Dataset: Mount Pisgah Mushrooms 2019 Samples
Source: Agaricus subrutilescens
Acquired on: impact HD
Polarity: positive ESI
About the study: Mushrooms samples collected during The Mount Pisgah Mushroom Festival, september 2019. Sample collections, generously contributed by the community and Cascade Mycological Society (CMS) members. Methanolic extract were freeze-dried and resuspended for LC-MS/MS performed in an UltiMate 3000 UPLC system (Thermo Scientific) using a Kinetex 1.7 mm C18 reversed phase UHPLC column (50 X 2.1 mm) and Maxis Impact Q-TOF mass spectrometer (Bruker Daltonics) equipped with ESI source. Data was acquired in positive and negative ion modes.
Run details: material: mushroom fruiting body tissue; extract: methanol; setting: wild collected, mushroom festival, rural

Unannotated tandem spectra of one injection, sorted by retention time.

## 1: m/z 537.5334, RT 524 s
         m/z         相対強度
-------------------------
     256.252           12
     281.281          165
     282.266          999
     283.270          200
     284.274           21
     299.294          217
     300.295           34
     311.286           12
     535.355           11
     537.530           34

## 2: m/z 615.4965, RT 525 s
         m/z         相対強度
-------------------------
     176.044           24
     281.280           49
     282.264           53
     360.252           20
     537.533           32
     559.517           78
     560.515           23
     613.332           23
     613.549           45
     615.494          999

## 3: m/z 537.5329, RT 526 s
         m/z         相対強度
-------------------------
     197.060           13
     256.248           27
     281.281          135
     282.266          999
     283.269          204
     299.294          233
     300.293           36
     311.279           24
     520.528           15
     537.535           22

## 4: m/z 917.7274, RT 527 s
         m/z         相対強度
-------------------------
     317.199           44
     319.214           60
     599.501           31
     621.486           28
     635.472           44
     636.469           22
     637.482          209
     638.479           57
     915.710          285
     917.726          999

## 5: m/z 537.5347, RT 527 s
         m/z         相対強度
-------------------------
     176.045           30
     211.079           31
     281.281          148
     282.266          999
     283.270          205
     284.280           46
     299.294          207
     300.297           44
     499.270           43
     535.284           29

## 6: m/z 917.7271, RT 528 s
         m/z         相対強度
-------------------------
     317.196           46
     319.214           51
     599.502           21
     621.492           23
     635.462           37
     637.479          161
     638.482           83
     639.486           23
     915.712          260
     917.727          999

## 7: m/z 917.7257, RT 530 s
         m/z         相対強度
-------------------------
     317.201           26
     319.212           62
     599.500           31
     615.494           26
     621.491           21
     635.468           44
     637.480          137
     638.483           73
     915.711          248
     917.725          999

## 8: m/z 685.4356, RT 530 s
         m/z         相対強度
-------------------------
     337.266           24
     547.475           37
     548.477           25
     615.496          796
     616.496          358
     617.505           82
     618.496           20
     683.363           20
     683.612           55
     685.437          999

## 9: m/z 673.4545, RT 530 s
         m/z         相対強度
-------------------------
      80.916          182
      82.913          191
     164.070           92
     207.084           61
     615.496          999
     616.499          452
     617.502          111
     671.428           64
     671.581           92
     673.448           84

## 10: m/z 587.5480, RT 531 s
         m/z         相対強度
-------------------------
     114.064           22
     142.065           22
     211.074           31
     223.083           27
     251.073           41
     255.101           26
     265.127           23
     291.142           23
     585.520           64
     587.546          999

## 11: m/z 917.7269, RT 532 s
         m/z         相対強度
-------------------------
     317.193           20
     319.214           57
     599.501           25
     615.494           18
     621.484           36
     635.469           24
     637.482          165
     638.483           60
     915.711          135
     917.727          999

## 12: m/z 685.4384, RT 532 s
         m/z         相対強度
-------------------------
      90.948           25
     123.016           22
     547.471           43
     615.496          906
     616.501          310
     617.505           49
     683.365           28
     683.559           28
     683.642           41
     685.437          999

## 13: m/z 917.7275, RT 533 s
         m/z         相対強度
-------------------------
     317.198           27
     319.216           62
     599.503           18
     621.483           14
     635.468           21
     637.483          181
     638.483           68
     639.486           21
     915.714          146
     917.727          999

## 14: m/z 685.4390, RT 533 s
         m/z         相対強度
-------------------------
      90.949           27
     123.011           27
     176.045           29
     282.270           38
     547.471           52
     615.497          185
     616.491           94
     666.647           21
     683.630           58
     685.438          999

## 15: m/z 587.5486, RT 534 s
         m/z         相対強度
-------------------------
     123.017           26
     133.994           17
     162.031           18
     176.044           29
     191.014           18
     584.282           23
     585.269           22
     585.470           18
     585.515           22
     587.548          999

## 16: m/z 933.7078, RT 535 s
         m/z         相対強度
-------------------------
     237.094           50
     335.207           77
     653.472           53
     741.460           44
     763.427           78
     764.438           44
     930.697           49
     931.232           51
     931.709          217
     933.710          999

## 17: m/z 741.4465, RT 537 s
         m/z         相対強度
-------------------------
     124.912           31
     142.922           91
     461.200          443
     462.203           70
     463.205           20
     465.238           21
     585.488           24
     603.531           35
     739.440           41
     741.447          999

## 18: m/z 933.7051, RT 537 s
         m/z         相対強度
-------------------------
     248.846           43
     335.213           59
     653.482           56
     654.478           53
     739.427           44
     742.449           42
     746.468           32
     763.453           46
     931.711          167
     933.709          999

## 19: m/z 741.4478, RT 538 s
         m/z         相対強度
-------------------------
     124.912           67
     142.924           44
     461.200          383
     462.201           75
     463.207           26
     585.485           16
     603.536           46
     739.423           17
     739.614           14
     741.447          999

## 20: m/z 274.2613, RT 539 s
         m/z         相対強度
-------------------------
      88.045           50
     102.063           58
     106.059           39
     148.060           39
     191.066           41
     204.071           31
     218.097           37
     230.129           32
     256.248          184
     274.261          999

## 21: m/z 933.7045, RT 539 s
         m/z         相対強度
-------------------------
     248.846           34
     637.506           31
     653.470           40
     741.443           46
     742.452           35
     763.425          164
     931.572           32
     931.696          213
     931.822           38
     933.710          999

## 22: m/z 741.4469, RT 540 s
         m/z         相対強度
-------------------------
     124.912           64
     142.924           58
     461.200          398
     462.201           85
     463.206           11
     599.509           12
     603.537           22
     639.500           12
     739.431           14
     741.447          999

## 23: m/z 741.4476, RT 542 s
         m/z         相対強度
-------------------------
     124.911           47
     142.923           51
     461.199          377
     462.202           95
     463.205           10
     599.497           17
     603.534           14
     639.498           17
     640.503           13
     741.446          999

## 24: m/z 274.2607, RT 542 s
         m/z         相対強度
-------------------------
      70.031           68
      88.046           81
     102.061           95
     106.058           88
     107.061           42
     218.089           57
     230.122           35
     254.236           49
     256.248          142
     274.260          999

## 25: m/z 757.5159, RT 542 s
         m/z         相対強度
-------------------------
      95.055           85
     184.053          246
     263.223          148
     264.227           31
     337.262           92
     477.177           39
     599.504          999
     600.506          449
     601.510          116
     603.532           48

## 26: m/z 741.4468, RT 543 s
         m/z         相対強度
-------------------------
     124.911           50
     142.924           59
     461.200          418
     462.203           87
     463.206           15
     599.508            8
     603.537           25
     639.498           17
     739.426           10
     741.447          999

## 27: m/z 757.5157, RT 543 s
         m/z         相対強度
-------------------------
      81.038           34
     123.091           39
     154.988           34
     184.053          219
     245.212           37
     263.223          121
     337.264          103
     599.502          999
     600.505          383
     601.513           89

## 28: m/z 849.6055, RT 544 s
         m/z         相対強度
-------------------------
     425.223          204
     477.251          100
     493.291           83
     545.322          229
     613.390           88
     681.448           81
     817.584           99
     831.598          509
     832.597          394
     849.603          999

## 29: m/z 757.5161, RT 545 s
         m/z         相対強度
-------------------------
      95.057           63
     109.073           46
     154.988           49
     184.053          238
     245.210           47
     263.223          141
     337.265          101
     599.503          999
     600.506          454
     601.511          108

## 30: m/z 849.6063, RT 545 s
         m/z         相対強度
-------------------------
     425.226          164
     475.285           71
     545.323          181
     599.503           88
     613.387           86
     749.516          113
     831.594          484
     832.604          273
     833.606          139
     849.609          999

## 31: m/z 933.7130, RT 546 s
         m/z         相対強度
-------------------------
     248.844           43
     461.198           38
     637.481           42
     653.463           34
     719.474           41
     741.450           64
     763.426          124
     764.425           50
     931.706          196
     933.715          999

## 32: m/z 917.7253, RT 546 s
         m/z         相対強度
-------------------------
     317.196           17
     319.213           57
     599.503           17
     621.489           28
     637.481          120
     638.485           41
     741.444           30
     763.433           18
     915.709           88
     917.726          999

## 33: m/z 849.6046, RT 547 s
         m/z         相対強度
-------------------------
     409.194          240
     425.226          152
     477.262          300
     545.324          177
     599.507          173
     711.491          112
     831.590          678
     832.604          333
     833.604          133
     849.601          999

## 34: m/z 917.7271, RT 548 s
         m/z         相対強度
-------------------------
     319.215           74
     599.500           16
     621.485           24
     622.491           14
     637.480          130
     638.486           51
     741.445           20
     763.433           14
     915.710           77
     917.726          999

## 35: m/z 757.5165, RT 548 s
         m/z         相対強度
-------------------------
      95.056           60
     109.072           33
     123.090           37
     154.987           61
     184.053          341
     263.223          166
     337.264           91
     599.503          999
     600.506          459
     601.511           98

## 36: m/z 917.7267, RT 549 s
         m/z         相対強度
-------------------------
     319.212           66
     597.489           11
     599.501           21
     621.485           22
     637.480          112
     638.481           52
     741.447           17
     763.427           13
     915.712           72
     917.727          999

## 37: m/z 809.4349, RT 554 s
         m/z         相対強度
-------------------------
     146.959          152
     184.054          247
     207.980          199
     461.196          145
     623.502           79
     625.518           86
     763.430          999
     764.432          488
     765.438          111
     806.571           79

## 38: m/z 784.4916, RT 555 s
         m/z         相対強度
-------------------------
     167.958           73
     184.053          737
     185.970           46
     207.980          229
     325.201           72
     439.217           81
     504.245           88
     575.501           41
     598.490           41
     784.490          999

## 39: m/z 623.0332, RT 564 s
         m/z         相対強度
-------------------------
     393.964          149
     413.973           80
     415.967          119
     455.984          135
     475.990          156
     477.985          280
     540.004          707
     541.007          111
     558.014          248
     623.031          999

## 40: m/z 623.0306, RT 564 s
         m/z         相対強度
-------------------------
     393.963          150
     413.972           96
     415.967           85
     455.983          104
     475.992          115
     477.986          271
     540.003          674
     541.009           86
     558.016          221
     623.033          999

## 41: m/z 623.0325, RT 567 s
         m/z         相対強度
-------------------------
     331.944           76
     393.965          174
     413.973          115
     415.964           89
     455.983          123
     475.989          128
     477.985          329
     540.005          713
     558.015          246
     623.032          999

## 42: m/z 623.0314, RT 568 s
         m/z         相対強度
-------------------------
     393.963          140
     413.971           93
     415.967           99
     455.983          152
     475.991          166
     477.985          284
     540.004          750
     541.005           93
     558.014          244
     623.032          999

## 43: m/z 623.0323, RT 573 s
         m/z         相対強度
-------------------------
     393.963          116
     413.970           95
     415.967           96
     455.980          112
     475.992          134
     477.986          262
     540.003          699
     541.006           89
     558.016          226
     623.032          999

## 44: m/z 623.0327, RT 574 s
         m/z         相対強度
-------------------------
     393.963          150
     413.972           85
     415.966          108
     455.982          150
     475.991          162
     477.988          256
     540.004          797
     541.009           76
     558.015          266
     623.033          999

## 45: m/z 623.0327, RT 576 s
         m/z         相対強度
-------------------------
     393.963          143
     413.970          112
     415.966          103
     455.981          101
     475.991          121
     477.985          265
     540.005          762
     541.008           80
     558.015          204
     623.032          999

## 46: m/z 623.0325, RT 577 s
         m/z         相対強度
-------------------------
     331.945           86
     393.963          178
     413.970          105
     415.967          115
     455.985          165
     475.990          184
     477.986          311
     540.004          751
     558.015          264
     623.032          999

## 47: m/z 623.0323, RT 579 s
         m/z         相対強度
-------------------------
     393.963          150
     413.971          111
     415.966          104
     455.984          176
     475.988          196
     477.985          304
     540.004          730
     541.007          101
     558.015          236
     623.033          999

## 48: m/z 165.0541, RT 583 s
         m/z         相対強度
-------------------------
      72.902          102
      84.928          999
      93.040           80
     103.023          162
     104.979           64
     119.034           70
     120.055          318
     124.060           96
     130.040           68
     140.999          132
